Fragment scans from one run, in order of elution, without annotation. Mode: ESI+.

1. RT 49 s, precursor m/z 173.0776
strong (>30%): 173.076 162.056 162.035 156.102 148.036 84.960
medium (5-30%): 170.012 165.097 161.013 148.977 147.076 147.012 131.974 125.960

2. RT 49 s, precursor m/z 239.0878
strong (>30%): 239.086
medium (5-30%): 217.039 214.927 213.927 140.956 89.051 81.070
weak (<5%): 193.082 177.145 170.931 141.100 133.083 131.972 115.015

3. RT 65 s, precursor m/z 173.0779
strong (>30%): 173.077 150.014
medium (5-30%): 160.074 156.981 149.940 148.983 134.997 131.929 122.018 120.974 104.009
weak (<5%): 140.950

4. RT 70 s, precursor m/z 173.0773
strong (>30%): 173.076 150.013
medium (5-30%): 167.947 145.036 144.136 125.977 115.947 112.046 107.950 107.081 102.971 90.900 86.098 86.059

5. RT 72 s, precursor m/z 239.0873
strong (>30%): 239.088
medium (5-30%): 222.930 222.016 220.886 217.034 216.031 195.059 193.021 180.909 179.073 149.024 144.079 131.967 75.051

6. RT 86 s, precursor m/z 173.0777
strong (>30%): 173.078
medium (5-30%): 151.015 150.010 149.977 148.970 145.069 132.001 130.965 127.091 126.090 122.017 109.099 102.974 84.960

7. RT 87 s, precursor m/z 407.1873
strong (>30%): 407.186
medium (5-30%): 349.185
weak (<5%): 405.167 399.131 369.348 360.063 357.228 356.132 350.188 333.046 315.028 279.091 238.074 167.982

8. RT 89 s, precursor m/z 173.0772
strong (>30%): 173.078
medium (5-30%): 161.086 150.962 149.939 148.984 145.074 144.826 139.113 132.005 130.965 127.062 126.998 92.899 81.068

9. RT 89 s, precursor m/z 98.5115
strong (>30%): 98.514 96.010 87.003
medium (5-30%): 88.585

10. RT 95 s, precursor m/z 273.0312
strong (>30%): 250.015 164.997 91.052
medium (5-30%): 254.089 235.173 206.030 205.128 193.991 188.017 176.995 166.988 165.999 124.989 118.920

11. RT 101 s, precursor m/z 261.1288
strong (>30%): 261.128
medium (5-30%): 259.205 259.104 248.910 239.917 239.028 231.098 221.010 213.025 212.053 190.117 116.028 101.058 84.082

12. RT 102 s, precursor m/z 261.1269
strong (>30%): 261.126
medium (5-30%): 257.088 239.019 230.060 229.038 202.063 198.048 191.887 190.951 170.057 151.107 125.021 120.080 84.080

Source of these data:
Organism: Homo sapiens
Mass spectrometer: maXis
Material: feces (swab extract)
Extract: 90% ethanol
Dataset: AMG 500 09202016
